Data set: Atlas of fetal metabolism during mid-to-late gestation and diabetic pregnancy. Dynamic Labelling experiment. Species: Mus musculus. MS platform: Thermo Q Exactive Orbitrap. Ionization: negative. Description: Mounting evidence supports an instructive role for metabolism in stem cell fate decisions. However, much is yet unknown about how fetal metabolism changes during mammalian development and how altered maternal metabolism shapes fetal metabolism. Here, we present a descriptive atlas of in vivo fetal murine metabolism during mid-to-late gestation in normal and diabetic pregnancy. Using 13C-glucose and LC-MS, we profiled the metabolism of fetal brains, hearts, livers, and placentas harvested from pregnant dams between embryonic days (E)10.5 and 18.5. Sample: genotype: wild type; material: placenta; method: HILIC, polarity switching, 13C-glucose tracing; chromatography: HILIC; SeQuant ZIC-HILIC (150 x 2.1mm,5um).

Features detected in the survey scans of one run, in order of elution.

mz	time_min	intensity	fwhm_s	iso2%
156.9501	15.56	1.0e4	113	-
305.2142	15.56	9.4e3	383	-
169.1218	15.56	8.0e3	24	-
184.9364	15.61	1.5e4	416	-
149.0340	15.61	9.2e3	27	-
141.0541	15.61	8.4e3	84	-
235.1803	15.61	7.6e3	77	-
507.9602	15.67	8.7e3	57	-
458.8050	15.67	7.7e3	24	-
253.9049	15.67	7.4e3	34	-
279.9054	15.73	9.8e3	100	-
542.7890	15.78	1.5e4	322	-
220.8858	15.78	8.8e3	70	-
172.9910	15.78	8.8e3	64	-
297.2421	15.78	8.2e3	64	-
536.7819	15.78	8.2e3	123	-
240.8885	15.78	7.3e3	34	-
558.7646	15.78	6.9e3	27	-
166.0454	15.84	1.7e4	94	-
96.9911	15.84	9.4e3	190	-
125.0592	15.84	7.7e3	60	-
145.9819	15.84	7.4e3	27	-
236.8691	15.84	6.6e3	14	-
386.8458	15.90	1.3e4	249	-
492.7910	15.90	9.1e3	30	-
116.9324	15.90	6.9e3	77	-
140.0337	15.90	6.9e3	30	-
149.0591	15.95	7.7e3	37	-
123.9005	16.01	9.3e3	63	-
510.8734	16.01	9.0e3	80	-
386.1804	16.01	8.2e3	87	-
448.8356	16.01	7.8e3	70	-
144.0650	16.01	7.3e3	57	-
198.9652	16.01	6.7e3	41	-
520.8066	16.07	1.9e4	528	-
125.0956	16.07	9.4e3	146	-
370.8705	16.07	7.5e3	24	-
126.0181	16.07	7.2e3	23	-
442.8302	16.12	1.2e4	335	-
334.8842	16.18	7.7e3	64	-
